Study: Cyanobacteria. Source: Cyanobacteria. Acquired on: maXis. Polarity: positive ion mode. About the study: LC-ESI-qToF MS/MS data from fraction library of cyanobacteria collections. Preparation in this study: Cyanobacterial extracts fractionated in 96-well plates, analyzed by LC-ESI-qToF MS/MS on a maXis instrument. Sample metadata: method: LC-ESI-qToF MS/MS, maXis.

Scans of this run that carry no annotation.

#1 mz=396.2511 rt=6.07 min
164.115:10
216.134:14
217.141:18
241.066:14
279.159:10
313.166:12
317.205:13
324.105:10
331.162:14
338.696:9
346.858:9
361.233:15
394.269:14
396.250:100

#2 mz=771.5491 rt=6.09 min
199.093:21
200.104:9
206.114:8
240.103:10
380.275:63
381.278:26
382.275:9
396.249:16
398.263:10
409.264:8
414.260:100
415.262:23
436.242:10
649.306:8

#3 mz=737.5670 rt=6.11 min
133.978:6
206.117:15
301.162:8
330.242:6
332.252:10
357.762:6
362.264:23
363.265:7
380.275:100
381.231:6
381.280:22
382.278:9
396.245:15
398.259:7

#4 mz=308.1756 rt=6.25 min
80.911:4
93.070:3
147.114:4
149.096:3
183.912:3
193.059:3
195.136:4
208.167:3
265.073:4
265.186:4
287.137:4
289.259:4
306.278:5
308.174:100

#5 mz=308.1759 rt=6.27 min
110.108:2
139.005:2
147.011:3
157.801:2
184.071:2
185.093:2
203.044:2
207.098:2
250.140:2
265.066:2
274.217:2
295.165:4
306.184:2
308.173:100

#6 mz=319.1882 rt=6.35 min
105.069:21
121.101:29
122.095:31
145.100:16
163.112:33
203.140:11
219.097:20
223.170:21
283.203:14
284.199:19
301.216:46
302.224:12
317.207:100
319.189:48

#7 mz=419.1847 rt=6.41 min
149.018:9
161.101:9
178.091:9
219.100:29
247.129:17
287.156:11
293.141:16
319.191:11
331.146:12
341.209:14
342.154:15
386.231:15
416.305:14
419.180:100

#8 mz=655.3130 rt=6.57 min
178.096:10
213.048:10
242.048:10
342.207:12
394.297:10
441.332:10
449.220:10
467.288:11
579.264:13
595.282:16
596.300:15
609.187:11
652.313:10
655.307:100

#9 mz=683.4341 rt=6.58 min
115.073:12
190.126:9
211.155:10
246.859:9
353.268:12
374.264:11
379.333:11
380.245:9
416.277:10
419.997:10
495.349:11
502.256:9
540.076:15
683.435:100

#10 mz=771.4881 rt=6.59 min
170.059:9
198.069:8
240.104:8
244.214:8
253.079:10
364.183:9
410.296:10
417.085:10
422.132:10
433.183:8
529.939:8
569.124:8
675.047:8
771.485:100

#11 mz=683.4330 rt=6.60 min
112.087:8
143.085:8
205.046:8
226.945:8
267.154:7
301.176:11
362.272:9
415.262:8
425.193:8
426.766:8
446.259:8
599.094:8
681.399:8
683.434:100

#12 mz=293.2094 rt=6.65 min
135.114:6
140.103:7
141.127:9
143.125:7
181.086:6
193.076:6
211.148:7
215.034:6
217.193:7
226.938:7
241.113:6
273.179:13
275.202:6
293.207:100

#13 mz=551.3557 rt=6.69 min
127.039:7
199.096:8
266.055:5
273.120:7
291.721:7
374.122:6
455.250:5
465.247:12
484.971:6
500.789:6
511.716:6
516.309:6
529.925:6
551.354:100

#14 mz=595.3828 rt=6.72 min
107.085:3
113.855:3
133.102:3
186.083:3
200.959:3
219.051:3
245.163:3
331.171:5
334.270:8
465.894:3
467.309:4
490.210:3
509.275:5
595.380:100

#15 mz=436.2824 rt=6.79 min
185.081:19
198.087:15
269.177:15
308.201:25
334.273:75
335.274:18
348.230:27
349.236:100
350.242:23
367.245:20
390.237:25
418.269:28
434.220:14
436.280:85

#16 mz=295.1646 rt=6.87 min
65.904:7
123.114:10
131.084:13
137.134:7
147.117:8
149.099:8
160.131:12
173.144:8
205.162:7
226.957:8
279.232:19
289.147:8
293.206:13
295.165:100

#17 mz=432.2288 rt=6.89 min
105.070:2
153.096:2
245.169:2
309.210:2
310.180:5
331.226:2
334.270:2
338.202:2
350.208:7
371.946:2
390.242:2
429.312:3
430.316:3
432.227:100

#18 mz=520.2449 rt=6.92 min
144.096:7
164.067:8
181.172:7
193.084:6
221.061:8
223.153:8
249.146:6
265.150:7
270.309:7
283.094:7
307.184:6
420.176:6
517.354:7
520.242:100

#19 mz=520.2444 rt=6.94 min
177.112:1
191.145:1
219.057:1
221.180:1
260.867:1
349.179:2
420.184:1
489.479:1
498.493:2
498.654:1
507.500:1
517.331:1
518.224:1
520.244:100

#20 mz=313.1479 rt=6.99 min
104.998:4
119.019:5
119.081:8
139.148:5
144.146:5
147.011:6
173.133:5
194.059:5
262.238:5
275.202:9
280.262:100
281.264:20
282.287:5
313.147:78

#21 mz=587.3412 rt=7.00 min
109.015:5
119.020:4
173.062:6
193.054:10
211.063:7
229.196:4
297.171:7
313.146:100
314.149:31
315.152:7
319.165:4
320.262:5
331.157:36
332.162:9

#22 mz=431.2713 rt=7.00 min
105.067:9
117.072:6
161.096:7
177.062:6
193.054:6
215.182:9
275.199:12
276.204:8
313.147:100
314.151:20
319.160:7
331.157:14
334.271:12
431.270:8

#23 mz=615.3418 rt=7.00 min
117.070:8
160.121:13
165.094:8
193.082:8
201.004:8
243.055:8
291.205:10
302.216:8
319.164:100
320.167:19
327.244:8
334.275:12
361.174:8
615.339:40

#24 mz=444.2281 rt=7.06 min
105.070:2
204.056:3
259.067:2
267.056:1
275.170:1
312.182:1
337.280:1
355.252:1
408.248:3
409.241:3
410.069:1
410.227:2
411.237:2
444.228:100

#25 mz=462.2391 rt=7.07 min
121.063:3
173.093:4
174.999:3
186.088:3
187.143:3
193.021:3
235.085:3
238.119:3
252.124:3
395.108:3
396.149:3
450.498:3
460.194:6
462.236:100

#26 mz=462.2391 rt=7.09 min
221.078:1
281.896:1
337.189:1
349.990:1
351.212:1
361.121:1
368.220:1
382.335:1
407.913:1
421.249:1
426.860:1
432.140:1
460.212:2
462.239:100

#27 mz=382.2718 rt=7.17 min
181.099:5
185.012:4
187.081:5
217.082:12
221.088:5
237.131:5
243.937:4
249.087:5
257.107:4
285.944:5
313.203:6
345.884:5
350.269:4
382.271:100

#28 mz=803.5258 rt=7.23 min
366.218:3
382.269:20
383.271:4
398.237:6
399.242:4
412.214:2
416.248:5
417.254:2
444.242:100
445.246:29
447.241:3
448.251:4
449.243:2
803.529:5

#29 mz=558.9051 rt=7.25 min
193.117:3
209.125:4
328.276:3
347.236:8
347.736:5
348.244:5
348.290:5
363.247:6
363.748:7
364.249:3
366.207:4
379.264:100
379.765:50
380.265:16

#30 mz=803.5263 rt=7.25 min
349.292:5
362.927:5
366.211:5
382.271:37
383.275:7
398.233:17
444.241:100
445.122:5
445.244:33
446.246:17
528.186:6
593.374:6
675.502:5
758.412:6

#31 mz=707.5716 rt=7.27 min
348.288:36
349.290:7
350.292:1
382.273:100
383.275:29
384.277:4

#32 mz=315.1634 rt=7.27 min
131.084:6
133.987:5
161.086:6
167.034:8
169.014:6
175.076:5
207.068:8
218.071:5
225.075:6
259.141:6
272.319:6
277.214:12
281.269:9
315.161:100

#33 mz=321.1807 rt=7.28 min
137.032:7
168.115:7
177.019:6
185.058:6
209.046:7
266.182:8
294.276:57
295.289:7
299.709:9
315.166:30
316.164:10
319.157:9
319.244:8
321.180:100

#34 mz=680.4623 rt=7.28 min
122.095:13
294.278:88
321.179:17
326.303:50
328.263:58
341.206:16
348.288:100
349.290:99
350.292:93
351.292:57
352.297:20
360.288:49
382.270:57
383.274:41

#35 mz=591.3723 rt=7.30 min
263.123:9
270.307:5
294.269:4
307.227:5
310.823:4
313.145:4
315.163:100
316.166:13
318.174:5
319.166:4
333.174:24
335.172:4
348.285:8
356.197:6

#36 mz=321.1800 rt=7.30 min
123.115:10
135.114:9
160.992:9
164.103:10
221.087:13
242.779:10
265.131:11
283.131:10
285.140:10
294.276:52
295.280:18
309.183:9
315.162:39
321.178:100

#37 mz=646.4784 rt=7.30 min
184.168:5
189.162:6
294.278:100
315.166:3
321.179:14
323.189:6
324.191:6
326.304:80
341.197:4
348.287:89
349.291:36
350.294:5
382.269:4
646.479:5

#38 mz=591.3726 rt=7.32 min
198.190:9
291.164:10
294.136:9
294.275:15
300.190:9
307.222:11
308.223:14
314.144:12
315.163:100
316.165:21
317.165:24
333.173:13
348.290:14
433.303:9

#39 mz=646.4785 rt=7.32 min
148.111:8
198.186:7
210.182:12
288.166:7
294.279:76
315.161:12
319.162:7
321.175:11
326.306:76
329.273:8
341.213:7
342.207:7
348.287:100
349.289:34

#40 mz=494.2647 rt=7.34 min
149.057:6
166.087:7
169.146:5
173.077:6
174.013:5
179.149:8
188.062:6
233.059:6
278.206:17
288.925:6
419.152:7
426.116:6
462.231:5
494.265:100

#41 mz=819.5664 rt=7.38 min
278.207:3
348.284:8
349.288:2
426.261:4
427.261:1
428.270:1
462.236:2
464.246:1
494.264:100
494.563:1
495.266:34
496.261:37
497.267:6
498.269:3

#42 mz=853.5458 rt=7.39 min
278.209:2
305.189:1
333.729:1
382.270:28
383.272:9
426.262:1
462.236:1
464.241:1
494.264:100
495.266:35
496.260:36
497.266:8
498.254:2
719.081:1

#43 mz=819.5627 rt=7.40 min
278.211:1
348.286:10
349.288:2
382.273:8
383.273:2
426.257:2
462.233:2
463.240:2
494.263:100
494.562:2
495.267:43
496.261:36
497.263:10
498.266:2

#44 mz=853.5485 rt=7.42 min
188.073:4
189.124:3
208.181:3
278.213:5
279.216:4
348.291:4
382.269:25
383.274:14
386.263:3
494.264:100
495.265:48
496.262:47
497.268:11
557.310:3

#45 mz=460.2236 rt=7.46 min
155.026:12
157.023:3
194.084:3
255.176:2
279.191:12
287.204:2
296.219:3
378.240:3
414.215:6
416.213:3
429.442:3
439.156:3
443.293:2
460.223:100

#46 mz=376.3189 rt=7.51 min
122.108:3
122.123:3
172.054:3
262.229:3
277.211:3
279.875:4
291.161:7
292.171:6
301.176:3
309.174:12
311.259:5
333.174:3
342.299:4
376.319:100

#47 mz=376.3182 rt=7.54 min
91.053:13
122.093:7
147.079:8
151.078:9
172.050:7
253.146:7
291.164:7
297.170:7
309.178:16
311.260:16
338.164:7
346.228:10
364.275:9
376.318:100

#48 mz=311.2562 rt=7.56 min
107.968:9
187.010:9
261.137:7
280.268:11
289.228:8
290.689:8
297.141:10
298.212:8
298.711:8
308.749:8
309.134:21
309.173:14
309.232:17
311.255:100

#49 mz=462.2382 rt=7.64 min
91.053:7
155.024:24
157.027:7
194.159:8
199.070:8
225.086:7
242.060:7
279.205:8
291.167:7
303.203:7
358.312:7
361.232:11
460.225:24
462.237:100

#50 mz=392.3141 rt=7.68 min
220.167:12
221.173:38
222.179:20
249.207:13
250.178:18
251.182:17
262.181:14
267.103:13
290.211:15
291.212:13
306.159:13
347.165:14
374.307:13
392.313:100

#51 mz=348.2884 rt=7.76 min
142.159:1
163.151:1
224.201:1
321.171:1
341.171:1
348.288:100

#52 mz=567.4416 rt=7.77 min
119.083:11
157.102:12
189.161:14
271.167:12
301.178:15
303.163:23
321.170:23
427.352:10
431.311:11
439.361:11
531.419:16
549.425:35
550.432:12
567.438:100

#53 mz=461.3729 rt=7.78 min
123.122:3
153.079:3
155.026:9
157.021:9
239.105:3
257.950:3
262.188:3
279.194:6
303.234:3
341.179:7
342.180:4
392.315:3
414.225:5
461.372:100

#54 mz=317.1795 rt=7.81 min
109.100:13
110.972:12
111.113:11
123.112:11
151.017:10
151.146:9
153.020:10
168.095:9
169.058:11
277.112:14
279.227:17
315.151:16
315.306:11
317.178:100

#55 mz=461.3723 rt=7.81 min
129.069:9
134.123:9
155.025:16
193.096:9
276.079:9
294.212:9
317.177:12
323.196:13
325.233:9
331.193:9
401.056:11
421.241:12
432.310:10
461.370:100

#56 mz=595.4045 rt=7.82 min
159.126:4
288.197:3
301.203:4
316.234:4
317.178:100
318.181:20
319.183:5
320.181:3
321.177:4
335.189:44
336.191:5
337.197:3
358.209:3
574.517:3

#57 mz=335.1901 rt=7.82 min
90.966:34
107.097:25
146.977:28
147.988:26
165.971:26
173.132:27
209.023:26
225.041:41
235.129:26
236.999:25
245.042:25
263.055:34
275.170:27
333.154:100

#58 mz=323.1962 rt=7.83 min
143.135:4
157.109:4
163.026:4
169.123:4
254.992:3
268.183:5
279.233:4
294.279:41
294.338:4
308.728:4
321.176:5
321.207:3
321.240:4
323.195:100

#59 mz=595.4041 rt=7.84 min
295.302:4
302.206:6
315.168:4
316.235:10
317.178:100
318.183:23
319.185:7
323.189:5
335.189:61
336.190:23
337.189:5
353.237:6
592.387:4
595.399:6

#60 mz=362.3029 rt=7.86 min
105.070:6
122.094:3
187.029:3
234.154:2
315.187:3
317.178:21
318.182:5
328.263:41
329.267:8
330.272:3
335.187:7
336.191:3
360.289:6
362.302:100

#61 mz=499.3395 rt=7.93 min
123.120:5
125.137:6
226.953:15
273.189:9
287.157:6
329.171:11
365.004:5
381.250:5
385.170:6
390.253:6
433.283:5
497.255:8
497.286:5
499.338:100

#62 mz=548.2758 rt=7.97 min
161.098:7
199.118:8
247.102:6
257.200:6
275.012:6
279.196:9
309.110:7
320.092:6
404.068:7
446.263:6
455.157:7
526.997:7
545.364:9
548.273:100

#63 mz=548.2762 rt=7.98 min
127.122:1
169.087:1
187.111:1
233.093:1
239.103:1
393.215:1
436.009:1
449.270:1
456.458:1
510.699:1
545.366:2
545.421:1
546.358:2
548.274:100

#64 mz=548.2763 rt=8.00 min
488.243:1
545.369:2
546.366:1
548.276:100

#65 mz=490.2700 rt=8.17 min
123.122:5
164.111:5
170.955:6
191.117:6
192.159:7
208.167:5
244.108:6
288.924:4
335.181:5
337.236:7
379.050:6
391.240:6
487.362:5
490.268:100

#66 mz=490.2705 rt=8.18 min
133.056:2
158.968:2
173.140:2
181.097:2
218.921:2
242.295:3
256.070:2
288.916:4
336.181:2
353.268:3
403.851:3
468.260:2
485.264:2
490.270:100

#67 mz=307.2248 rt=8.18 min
107.085:7
109.104:7
137.129:8
163.152:6
195.136:6
209.156:5
233.072:6
241.104:7
241.193:6
290.892:7
305.163:8
305.203:8
305.243:8
307.223:100

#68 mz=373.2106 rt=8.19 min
152.068:7
155.110:6
171.111:6
173.059:6
263.116:6
294.177:7
297.179:6
307.226:11
342.203:7
355.327:6
370.301:9
371.257:10
371.300:7
373.210:100

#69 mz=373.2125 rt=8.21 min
109.098:4
117.074:5
135.054:4
139.061:5
204.120:5
223.099:5
307.222:9
330.253:5
368.201:5
370.299:14
371.153:7
371.182:10
371.302:7
373.212:100

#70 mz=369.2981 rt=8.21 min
98.973:1
131.100:2
132.826:1
171.119:2
199.045:1
207.131:1
209.045:2
231.072:2
265.104:1
299.207:2
329.243:2
351.936:2
367.196:14
369.298:100

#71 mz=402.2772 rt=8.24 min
138.056:7
180.193:6
182.802:7
230.083:8
291.124:7
307.223:7
326.217:9
333.355:8
357.157:8
369.207:9
372.906:7
400.204:8
400.264:12
402.276:100

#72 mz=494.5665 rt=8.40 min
134.998:5
140.065:8
158.963:6
166.111:5
211.963:6
270.309:5
319.878:7
390.831:7
445.788:8
458.394:6
472.521:7
492.263:13
492.367:5
494.566:100

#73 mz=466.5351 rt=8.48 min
125.133:7
157.064:7
227.091:6
242.301:7
249.049:6
333.101:9
389.306:7
393.278:6
423.321:7
431.271:8
451.470:7
452.355:8
457.811:6
466.534:100

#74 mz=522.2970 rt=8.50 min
155.182:2
226.947:4
271.317:3
272.338:3
303.198:3
306.235:4
307.244:5
442.499:3
489.161:3
516.517:3
519.284:5
520.283:3
520.577:3
522.294:100

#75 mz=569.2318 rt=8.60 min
121.853:4
213.103:4
215.116:4
226.951:7
319.193:6
345.051:4
428.239:5
435.172:9
441.319:5
498.200:4
548.402:6
549.409:5
566.416:7
569.229:100

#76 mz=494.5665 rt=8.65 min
136.073:2
226.946:3
264.862:2
270.315:3
288.925:6
301.172:2
318.253:2
344.246:3
390.846:3
426.281:2
491.272:4
492.267:14
492.547:4
494.565:100

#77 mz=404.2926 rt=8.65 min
239.152:5
244.114:5
246.149:7
247.209:5
274.919:6
285.218:9
334.115:6
337.203:6
365.175:6
368.289:6
370.309:7
379.186:6
402.335:5
404.291:100

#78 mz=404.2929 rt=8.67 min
105.076:3
135.051:2
138.088:2
139.144:2
159.073:2
165.130:2
171.135:2
172.141:2
215.095:2
329.131:2
349.238:3
402.274:3
402.335:7
404.291:100

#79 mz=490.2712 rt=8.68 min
166.082:20
175.015:20
215.066:20
216.944:21
226.951:31
246.111:21
288.920:30
305.251:20
354.903:22
361.227:20
409.152:19
443.865:19
455.365:19
490.266:100

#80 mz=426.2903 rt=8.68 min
165.086:69
233.190:36
239.081:36
252.032:35
288.928:66
343.331:47
347.199:35
368.167:35
385.252:34
423.286:35
423.814:34
424.278:37
424.325:84
426.292:100

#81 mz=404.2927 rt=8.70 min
121.066:8
127.945:7
138.092:10
151.076:5
200.951:6
294.055:5
295.250:5
319.188:5
361.166:6
362.798:5
380.244:5
402.276:5
402.337:41
404.293:100

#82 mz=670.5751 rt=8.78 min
158.965:4
337.196:3
339.288:31
340.295:4
342.218:4
351.250:4
351.289:5
352.246:3
354.277:100
355.278:27
356.289:5
357.789:5
616.068:4
623.222:4

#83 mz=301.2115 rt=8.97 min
129.012:6
145.108:7
201.098:6
237.214:6
240.237:14
241.237:7
257.249:10
258.253:15
263.138:8
276.191:7
281.092:7
299.123:6
299.195:10
301.209:100

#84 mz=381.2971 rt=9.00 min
126.054:11
146.119:7
158.965:7
173.137:6
188.054:7
207.065:6
301.213:7
313.208:12
314.207:9
331.217:8
342.232:6
360.249:6
362.673:7
381.296:100

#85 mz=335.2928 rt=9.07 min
161.093:8
239.238:6
251.174:7
265.141:6
276.294:8
292.283:6
296.150:7
299.906:6
313.210:17
325.164:8
332.211:8
332.331:10
333.166:8
335.291:100

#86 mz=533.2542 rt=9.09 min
119.085:11
221.278:11
226.957:12
280.271:12
326.882:10
471.179:10
500.215:13
515.249:28
516.246:16
529.366:10
530.530:12
531.284:12
531.685:12
533.255:100

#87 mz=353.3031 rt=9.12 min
111.120:4
112.066:4
139.148:4
157.174:4
196.878:4
216.923:4
288.920:6
295.277:5
313.294:6
314.294:6
331.301:8
332.301:5
343.710:5
353.302:100

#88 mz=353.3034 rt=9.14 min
97.099:4
99.119:4
127.080:4
216.925:8
220.932:5
234.161:4
279.209:3
322.264:4
331.302:14
332.305:9
348.281:7
349.141:4
349.283:3
353.301:100

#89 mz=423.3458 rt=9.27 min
170.115:7
194.878:7
220.934:8
226.954:14
249.143:8
288.922:8
341.217:7
343.113:6
365.259:7
381.242:6
383.016:7
421.229:6
421.337:14
423.343:100

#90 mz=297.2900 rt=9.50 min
45.981:6
117.954:7
125.097:7
158.964:18
181.091:7
184.887:6
212.911:7
226.953:6
254.951:6
256.263:100
257.266:28
258.275:6
268.150:10
295.151:7

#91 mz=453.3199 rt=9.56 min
192.098:3
193.115:3
273.186:3
278.897:3
282.297:3
286.314:3
311.251:4
320.323:3
351.865:3
352.351:3
415.250:3
450.248:4
451.487:3
453.318:100
